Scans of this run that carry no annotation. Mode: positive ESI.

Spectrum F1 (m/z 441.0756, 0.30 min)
#mass/charge | Abund
80.948 | 100
82.946 | 42
164.931 | 8
165.013 | 7
200.973 | 7
203.052 | 47
225.034 | 15
261.011 | 27
263.010 | 11
271.077 | 12

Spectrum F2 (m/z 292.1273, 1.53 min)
#mass/charge | Abund
84.045 | 11
103.053 | 5
107.049 | 6
120.081 | 100
121.083 | 5
130.049 | 5
131.049 | 7
166.087 | 8
186.091 | 13
232.096 | 9

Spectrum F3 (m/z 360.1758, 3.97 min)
#mass/charge | Abund
357.669 | 37
358.168 | 38
360.176 | 100

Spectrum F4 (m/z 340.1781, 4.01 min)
#mass/charge | Abund
337.669 | 100

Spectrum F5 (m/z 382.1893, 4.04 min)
#mass/charge | Abund
233.071 | 12
251.080 | 12
261.129 | 8
305.160 | 8
347.164 | 15
349.185 | 12
379.175 | 8
379.676 | 15
380.187 | 9
382.188 | 100

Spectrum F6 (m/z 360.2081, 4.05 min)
#mass/charge | Abund
89.061 | 58
133.087 | 61
174.072 | 29
196.084 | 26
207.053 | 69
233.066 | 35
251.082 | 47
277.097 | 86
321.122 | 29
337.170 | 100

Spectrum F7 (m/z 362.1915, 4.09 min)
#mass/charge | Abund
89.061 | 48
133.085 | 22
359.683 | 38
362.194 | 100

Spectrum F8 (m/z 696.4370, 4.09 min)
#mass/charge | Abund
89.060 | 48
133.087 | 100
177.114 | 42
221.135 | 12
679.417 | 30
680.417 | 21
696.441 | 25

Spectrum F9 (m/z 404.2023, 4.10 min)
#mass/charge | Abund
89.060 | 6
161.064 | 7
251.079 | 9
306.162 | 7
321.126 | 7
350.186 | 7
393.209 | 8
401.196 | 18
401.693 | 24
404.202 | 100

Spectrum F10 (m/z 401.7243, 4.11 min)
#mass/charge | Abund
87.047 | 67
89.059 | 77
99.045 | 40
133.083 | 42
261.134 | 58
305.155 | 73
347.163 | 43
349.184 | 100
379.182 | 70
391.196 | 81

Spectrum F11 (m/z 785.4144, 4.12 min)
#mass/charge | Abund
89.059 | 4
622.030 | 3
785.414 | 100

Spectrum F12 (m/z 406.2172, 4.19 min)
#mass/charge | Abund
89.059 | 10
133.086 | 12
177.111 | 6
218.100 | 3
251.082 | 4
277.095 | 5
403.207 | 10
403.711 | 19
404.208 | 10
406.218 | 100

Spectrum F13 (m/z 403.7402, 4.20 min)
#mass/charge | Abund
89.061 | 100
133.085 | 79
144.076 | 48
177.112 | 40
196.086 | 24
218.095 | 28
240.114 | 27
277.096 | 38
321.124 | 26
381.193 | 31

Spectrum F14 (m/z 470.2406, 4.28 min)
#mass/charge | Abund
89.060 | 5
109.026 | 5
111.043 | 5
155.076 | 5
347.174 | 6
393.209 | 8
435.217 | 5
467.237 | 19
467.735 | 14
470.243 | 100

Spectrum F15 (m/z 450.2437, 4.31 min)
#mass/charge | Abund
89.061 | 6
133.086 | 9
140.069 | 3
144.077 | 4
177.108 | 3
447.234 | 25
447.734 | 12
448.233 | 11
448.724 | 3
450.244 | 100

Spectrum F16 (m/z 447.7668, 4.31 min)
#mass/charge | Abund
89.059 | 76
133.084 | 100
144.077 | 81
177.113 | 37
196.086 | 28
240.113 | 25
251.072 | 29

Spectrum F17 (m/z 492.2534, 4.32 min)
#mass/charge | Abund
251.077 | 3
375.193 | 4
393.199 | 3
435.216 | 4
437.233 | 3
481.256 | 3
489.245 | 8
489.751 | 6
492.255 | 100

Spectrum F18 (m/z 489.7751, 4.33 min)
#mass/charge | Abund
133.086 | 100

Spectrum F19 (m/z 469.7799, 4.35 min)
#mass/charge | Abund
89.061 | 40
133.084 | 100
144.075 | 31
177.110 | 53
188.105 | 31

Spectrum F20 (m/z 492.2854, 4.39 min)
#mass/charge | Abund
89.060 | 100
133.085 | 62
144.076 | 61
251.081 | 36
385.047 | 39

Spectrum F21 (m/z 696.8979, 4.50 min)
#mass/charge | Abund
89.060 | 51
133.084 | 100
155.070 | 18
175.096 | 17
177.114 | 39
419.223 | 16
437.237 | 35
481.259 | 19
525.288 | 18
569.319 | 17

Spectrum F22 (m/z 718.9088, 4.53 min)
#mass/charge | Abund
133.086 | 100
177.113 | 69
179.101 | 30
287.147 | 36
327.193 | 28
349.183 | 37
437.241 | 70
481.263 | 33
525.289 | 51

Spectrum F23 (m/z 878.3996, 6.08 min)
#mass/charge | Abund
308.126 | 100
309.129 | 18
310.132 | 2
326.137 | 12
327.140 | 2
456.692 | 1
593.263 | 3

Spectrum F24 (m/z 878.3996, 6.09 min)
#mass/charge | Abund
308.126 | 100
309.129 | 18
310.132 | 2
326.137 | 12
327.139 | 2
593.263 | 2

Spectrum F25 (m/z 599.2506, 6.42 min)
#mass/charge | Abund
391.153 | 10
404.163 | 11
448.188 | 13
449.192 | 5
464.182 | 100
465.187 | 43
466.194 | 6
571.252 | 9
572.262 | 5
599.251 | 22

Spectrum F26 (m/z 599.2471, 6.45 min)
#mass/charge | Abund
330.162 | 7
389.174 | 8
404.161 | 8
405.175 | 7
448.182 | 11
464.182 | 100
465.190 | 52
571.264 | 7
597.274 | 7
599.248 | 11

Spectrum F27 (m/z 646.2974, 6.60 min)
#mass/charge | Abund
334.049 | 1
334.142 | 100
335.145 | 24
336.155 | 11
337.105 | 31
337.162 | 2
338.108 | 5
352.150 | 5
353.156 | 1

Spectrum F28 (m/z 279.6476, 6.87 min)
#mass/charge | Abund
104.106 | 36
112.992 | 34
131.002 | 22
133.066 | 27
149.015 | 28
154.941 | 29
180.956 | 21
184.072 | 100
198.969 | 23
216.981 | 21

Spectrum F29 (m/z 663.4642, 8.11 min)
#mass/charge | Abund
291.227 | 2
622.033 | 10
663.466 | 100

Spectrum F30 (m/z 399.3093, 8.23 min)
#mass/charge | Abund
133.970 | 5
163.013 | 3
175.015 | 10
184.077 | 4
231.083 | 7
311.296 | 8
337.208 | 5
399.309 | 100

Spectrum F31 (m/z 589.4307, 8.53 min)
#mass/charge | Abund
587.551 | 12
589.429 | 100

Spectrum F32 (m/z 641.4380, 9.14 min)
#mass/charge | Abund
175.134 | 3
447.295 | 3
641.436 | 100

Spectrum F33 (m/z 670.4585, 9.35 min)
#mass/charge | Abund
667.399 | 7
668.411 | 4
670.456 | 100

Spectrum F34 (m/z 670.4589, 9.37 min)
#mass/charge | Abund
667.407 | 8
668.403 | 6
670.458 | 100

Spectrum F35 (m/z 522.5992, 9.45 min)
#mass/charge | Abund
184.076 | 4
272.434 | 6
520.578 | 6
522.599 | 100

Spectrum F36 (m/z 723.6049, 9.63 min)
#mass/charge | Abund
86.096 | 2
184.074 | 50
185.076 | 3
306.281 | 1
551.505 | 3
552.515 | 1
720.595 | 3
721.599 | 1
723.602 | 100

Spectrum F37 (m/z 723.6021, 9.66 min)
#mass/charge | Abund
184.074 | 100
185.077 | 8
306.278 | 13
551.506 | 5
552.507 | 3
579.515 | 3
720.592 | 10
721.511 | 2
721.589 | 5
723.603 | 42

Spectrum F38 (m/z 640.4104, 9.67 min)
#mass/charge | Abund
184.073 | 5
617.402 | 8
617.908 | 8
640.407 | 100

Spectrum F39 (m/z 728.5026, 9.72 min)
#mass/charge | Abund
184.073 | 30
339.293 | 5
505.343 | 2
728.499 | 100

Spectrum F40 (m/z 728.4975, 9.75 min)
#mass/charge | Abund
99.082 | 2
184.075 | 25
186.125 | 3
339.286 | 6
591.574 | 2
728.499 | 100

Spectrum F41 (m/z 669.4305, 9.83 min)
#mass/charge | Abund
575.508 | 3
646.430 | 9
646.927 | 4
667.415 | 10
669.431 | 100

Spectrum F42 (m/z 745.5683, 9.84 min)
#mass/charge | Abund
184.074 | 100
265.255 | 6
306.281 | 26
307.283 | 29
308.287 | 14
601.520 | 81
602.526 | 36
603.529 | 20
604.539 | 7
605.550 | 10

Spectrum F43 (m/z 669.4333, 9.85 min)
#mass/charge | Abund
311.287 | 4
575.496 | 5
646.416 | 5
646.920 | 5
667.406 | 20
669.430 | 100

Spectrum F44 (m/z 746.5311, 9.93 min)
#mass/charge | Abund
117.090 | 5
184.074 | 100
185.075 | 8
307.284 | 6
601.527 | 5
602.522 | 24
603.530 | 19
604.539 | 5
605.552 | 10
606.555 | 5

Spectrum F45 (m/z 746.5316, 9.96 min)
#mass/charge | Abund
184.074 | 100
185.077 | 6
307.285 | 5
601.520 | 5
602.520 | 19
603.533 | 16
604.538 | 8
605.546 | 7
606.552 | 4
743.612 | 4

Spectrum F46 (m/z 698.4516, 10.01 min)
#mass/charge | Abund
337.280 | 4
577.512 | 2
597.486 | 3
599.502 | 12
600.503 | 3
601.513 | 3
603.535 | 5
675.443 | 5
675.953 | 2
698.452 | 100

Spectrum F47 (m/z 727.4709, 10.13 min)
#mass/charge | Abund
184.072 | 11
339.297 | 4
575.496 | 3
604.538 | 3
704.461 | 4
704.972 | 3
727.471 | 100

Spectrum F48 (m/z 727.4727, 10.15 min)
#mass/charge | Abund
184.073 | 6
200.119 | 2
313.276 | 2
339.289 | 3
417.250 | 2
533.335 | 3
704.461 | 4
704.970 | 4
705.472 | 3
727.472 | 100

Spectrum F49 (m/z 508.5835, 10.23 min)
#mass/charge | Abund
506.563 | 3
508.583 | 100

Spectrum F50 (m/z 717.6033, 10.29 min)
#mass/charge | Abund
184.074 | 44
304.267 | 10
306.273 | 9
439.381 | 15
461.359 | 12
575.503 | 45
576.505 | 23
577.513 | 16
621.489 | 10
717.601 | 100

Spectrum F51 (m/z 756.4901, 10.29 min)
#mass/charge | Abund
87.047 | 2
125.000 | 2
184.073 | 100
185.074 | 3
306.278 | 2
337.275 | 8
338.282 | 2
457.234 | 2
733.495 | 1
756.493 | 57

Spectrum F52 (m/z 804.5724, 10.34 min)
#mass/charge | Abund
117.091 | 6
175.134 | 7
184.073 | 100
185.077 | 10
447.295 | 10
505.330 | 7
563.376 | 7
621.420 | 7
679.466 | 8
737.506 | 6

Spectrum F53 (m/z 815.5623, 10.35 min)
#mass/charge | Abund
146.982 | 3
184.073 | 53
185.077 | 4
531.404 | 2
605.553 | 2
606.557 | 2
752.533 | 2
812.608 | 4
813.624 | 4
815.561 | 100

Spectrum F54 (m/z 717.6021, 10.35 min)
#mass/charge | Abund
184.073 | 42
304.261 | 8
305.269 | 7
439.378 | 8
575.507 | 33
576.508 | 14
599.497 | 9
600.509 | 6
621.490 | 7
717.601 | 100

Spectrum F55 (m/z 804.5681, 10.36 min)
#mass/charge | Abund
117.091 | 9
175.132 | 7
184.074 | 100
185.076 | 8
186.126 | 6
389.252 | 7
447.292 | 10
505.335 | 10
563.375 | 10
621.417 | 6

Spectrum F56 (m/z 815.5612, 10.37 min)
#mass/charge | Abund
184.037 | 3
184.074 | 53
185.077 | 3
531.404 | 2
605.552 | 2
628.531 | 3
811.604 | 3
812.609 | 4
813.621 | 3
815.560 | 100

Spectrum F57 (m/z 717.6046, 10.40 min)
#mass/charge | Abund
184.073 | 40
304.262 | 10
306.275 | 5
439.378 | 11
461.361 | 8
575.506 | 29
576.504 | 12
577.514 | 9
621.487 | 11
717.598 | 100

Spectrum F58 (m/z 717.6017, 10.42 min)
#mass/charge | Abund
184.073 | 34
304.266 | 11
306.276 | 9
439.377 | 10
461.364 | 9
575.504 | 31
576.510 | 9
599.506 | 7
621.488 | 8
717.603 | 100

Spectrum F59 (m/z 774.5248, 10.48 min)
#mass/charge | Abund
87.044 | 5
184.074 | 100
185.078 | 5
337.275 | 11
359.204 | 5
417.245 | 4
475.286 | 5
533.333 | 4
717.589 | 5
772.625 | 10

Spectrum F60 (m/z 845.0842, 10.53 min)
#mass/charge | Abund
184.077 | 1
389.254 | 1
390.253 | 2
447.288 | 1
505.333 | 2
563.377 | 2
621.419 | 2
843.513 | 9
843.575 | 11
845.083 | 100

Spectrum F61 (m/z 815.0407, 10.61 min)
#mass/charge | Abund
146.981 | 6
184.074 | 34
185.076 | 3
475.289 | 3
628.532 | 4
752.532 | 5
791.526 | 3
811.599 | 9
812.600 | 4
815.035 | 100

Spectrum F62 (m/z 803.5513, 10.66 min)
#mass/charge | Abund
87.044 | 17
184.075 | 100
359.211 | 12
417.245 | 12
475.290 | 19
533.332 | 14
591.367 | 19
649.419 | 11
707.451 | 19
800.496 | 18

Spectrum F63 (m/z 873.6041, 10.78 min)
#mass/charge | Abund
117.092 | 2
175.133 | 2
233.174 | 1
244.167 | 2
273.192 | 2
447.296 | 2
505.334 | 2
563.385 | 2
621.426 | 2
873.604 | 100

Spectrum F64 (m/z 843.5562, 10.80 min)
#mass/charge | Abund
87.045 | 3
184.075 | 2
417.244 | 4
533.329 | 3
591.367 | 2
649.418 | 4
707.458 | 2
765.491 | 2
820.555 | 2
843.555 | 100

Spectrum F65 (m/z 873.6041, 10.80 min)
#mass/charge | Abund
157.118 | 3
175.133 | 2
186.123 | 2
244.166 | 2
447.287 | 2
563.375 | 2
621.423 | 2
679.458 | 2
737.491 | 2
873.603 | 100

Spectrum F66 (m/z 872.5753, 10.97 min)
#mass/charge | Abund
87.046 | 3
200.120 | 2
359.205 | 2
475.289 | 3
533.334 | 3
591.375 | 3
649.410 | 3
707.455 | 2
765.501 | 3
872.577 | 100

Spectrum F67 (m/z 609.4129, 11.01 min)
#mass/charge | Abund
505.341 | 4
607.527 | 5
609.413 | 100

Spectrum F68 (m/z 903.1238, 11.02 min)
#mass/charge | Abund
99.080 | 2
115.076 | 2
447.295 | 3
563.383 | 3
621.418 | 4
679.464 | 4
680.472 | 2
795.539 | 3
901.603 | 7
903.126 | 100

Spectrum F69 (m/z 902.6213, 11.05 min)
#mass/charge | Abund
157.117 | 2
389.259 | 2
447.287 | 2
505.339 | 2
563.376 | 2
591.390 | 2
621.426 | 4
737.503 | 2
738.525 | 2
902.620 | 100

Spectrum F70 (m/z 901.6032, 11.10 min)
#mass/charge | Abund
87.044 | 2
475.279 | 3
534.337 | 2
591.369 | 3
649.410 | 2
765.499 | 2
824.547 | 3
899.117 | 3
899.621 | 2
901.598 | 100

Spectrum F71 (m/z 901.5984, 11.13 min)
#mass/charge | Abund
87.045 | 2
417.247 | 3
475.288 | 3
533.333 | 3
591.377 | 2
649.419 | 2
707.456 | 3
823.538 | 2
899.613 | 3
901.599 | 100

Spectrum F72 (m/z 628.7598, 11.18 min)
#mass/charge | Abund
625.314 | 5
626.383 | 3
628.761 | 100

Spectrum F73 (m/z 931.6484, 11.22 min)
#mass/charge | Abund
175.132 | 2
233.175 | 2
244.168 | 3
331.211 | 2
447.293 | 2
621.411 | 2
679.463 | 3
737.506 | 3
853.580 | 2
931.643 | 100

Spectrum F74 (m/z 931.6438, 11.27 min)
#mass/charge | Abund
87.045 | 2
115.075 | 2
233.174 | 2
475.288 | 2
533.337 | 2
765.490 | 2
853.594 | 3
907.621 | 3
929.148 | 2
931.638 | 100

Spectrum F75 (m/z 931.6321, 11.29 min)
#mass/charge | Abund
87.045 | 2
157.122 | 2
258.163 | 2
417.246 | 2
591.369 | 2
707.461 | 2
765.509 | 2
928.150 | 2
928.651 | 4
931.634 | 100

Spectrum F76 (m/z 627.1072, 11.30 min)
#mass/charge | Abund
87.046 | 7
478.004 | 5
542.010 | 11
623.035 | 15
623.378 | 5
624.036 | 100
624.381 | 20
625.034 | 18
625.308 | 9
625.379 | 6

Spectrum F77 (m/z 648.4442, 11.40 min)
#mass/charge | Abund
647.431 | 20
647.764 | 11
648.108 | 78
648.441 | 100
648.778 | 57
648.915 | 3

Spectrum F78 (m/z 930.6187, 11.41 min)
#mass/charge | Abund
184.074 | 5
200.123 | 5
823.546 | 6
930.615 | 100

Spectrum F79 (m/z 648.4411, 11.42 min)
#mass/charge | Abund
409.764 | 2
467.311 | 3
621.418 | 4
632.096 | 2
648.439 | 100

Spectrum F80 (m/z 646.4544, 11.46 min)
#mass/charge | Abund
197.119 | 56
389.254 | 67
409.266 | 100
447.287 | 73
467.307 | 51
632.083 | 76
632.411 | 50

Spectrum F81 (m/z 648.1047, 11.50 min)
#mass/charge | Abund
438.299 | 1
447.295 | 2
467.308 | 1
505.327 | 1
563.379 | 1
621.398 | 1
632.086 | 2
632.425 | 1
632.756 | 2
648.108 | 100

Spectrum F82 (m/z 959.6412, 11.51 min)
#mass/charge | Abund
115.083 | 2
157.119 | 2
200.121 | 3
591.376 | 2
707.467 | 3
765.496 | 3
823.531 | 2
824.538 | 2
957.662 | 3
959.643 | 100

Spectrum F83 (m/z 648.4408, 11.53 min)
#mass/charge | Abund
351.733 | 1
409.264 | 2
438.292 | 1
448.297 | 2
467.310 | 2
495.318 | 1
612.411 | 1
632.090 | 4
632.758 | 1
648.443 | 100

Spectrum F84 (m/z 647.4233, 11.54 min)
#mass/charge | Abund
157.106 | 5
331.215 | 4
417.251 | 5
447.293 | 7
467.310 | 5
563.377 | 4
621.422 | 4
632.073 | 4
633.091 | 4
647.422 | 100

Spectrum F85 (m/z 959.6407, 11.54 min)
#mass/charge | Abund
417.246 | 3
475.285 | 3
621.424 | 2
649.411 | 3
679.472 | 2
765.481 | 2
959.642 | 100

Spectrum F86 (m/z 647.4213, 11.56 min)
#mass/charge | Abund
389.251 | 6
417.241 | 6
447.294 | 9
505.338 | 6
525.350 | 7
632.082 | 6
632.428 | 6
647.425 | 100

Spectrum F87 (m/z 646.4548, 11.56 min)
#mass/charge | Abund
380.247 | 100
505.337 | 78
632.439 | 95

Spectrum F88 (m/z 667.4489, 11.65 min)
#mass/charge | Abund
651.423 | 3
651.784 | 3
667.451 | 100

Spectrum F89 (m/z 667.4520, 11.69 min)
#mass/charge | Abund
371.237 | 2
394.248 | 1
409.265 | 1
452.283 | 1
533.327 | 2
621.412 | 2
651.434 | 1
651.772 | 4
652.109 | 1
667.451 | 100

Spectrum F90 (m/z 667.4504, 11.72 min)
#mass/charge | Abund
409.268 | 2
447.296 | 2
563.376 | 1
649.403 | 1
651.443 | 2
651.771 | 5
652.443 | 2
664.466 | 1
665.431 | 2
667.450 | 100

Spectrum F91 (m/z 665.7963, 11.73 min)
#mass/charge | Abund
331.213 | 38
389.253 | 94
438.285 | 44
447.290 | 34
452.288 | 34
467.310 | 57
651.433 | 93
651.773 | 100
652.112 | 36
663.476 | 39

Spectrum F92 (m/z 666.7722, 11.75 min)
#mass/charge | Abund
438.288 | 4
438.790 | 3
452.291 | 3
505.335 | 3
510.567 | 3
621.418 | 3
651.438 | 7
651.777 | 5
652.113 | 3
666.769 | 100

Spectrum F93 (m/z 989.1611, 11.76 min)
#mass/charge | Abund
417.243 | 3
649.419 | 3
707.456 | 4
989.160 | 100

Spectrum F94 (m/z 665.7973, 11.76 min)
#mass/charge | Abund
380.752 | 57
389.249 | 53
409.768 | 58
467.309 | 93
496.337 | 53
505.333 | 54
621.422 | 52
651.435 | 100
651.771 | 86
652.436 | 57

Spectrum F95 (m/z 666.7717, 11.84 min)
#mass/charge | Abund
439.205 | 23
495.269 | 66
496.272 | 32
551.330 | 65
552.326 | 27
607.390 | 24
608.391 | 23
663.455 | 17
664.469 | 12
666.771 | 100

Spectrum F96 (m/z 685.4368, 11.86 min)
#mass/charge | Abund
685.266 | 1
685.437 | 100

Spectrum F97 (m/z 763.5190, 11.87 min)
#mass/charge | Abund
101.071 | 100
184.073 | 41
185.077 | 11
186.077 | 7
727.473 | 4
760.579 | 4

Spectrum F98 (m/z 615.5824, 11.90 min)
#mass/charge | Abund
615.581 | 100

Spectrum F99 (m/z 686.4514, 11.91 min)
#mass/charge | Abund
452.286 | 3
539.352 | 3
670.774 | 3
671.118 | 4
671.462 | 2
683.445 | 3
684.442 | 2
686.451 | 100

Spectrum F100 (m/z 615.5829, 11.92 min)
#mass/charge | Abund
612.401 | 2
615.581 | 100

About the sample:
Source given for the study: food metagenome
Mass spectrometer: maXis
Material: Pork_sausage
Method: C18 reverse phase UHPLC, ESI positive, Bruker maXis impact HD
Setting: solid material, frozen
Extract: ethanol-water (19:1)
Title: GFOP - Food - Beverage - Data set 1
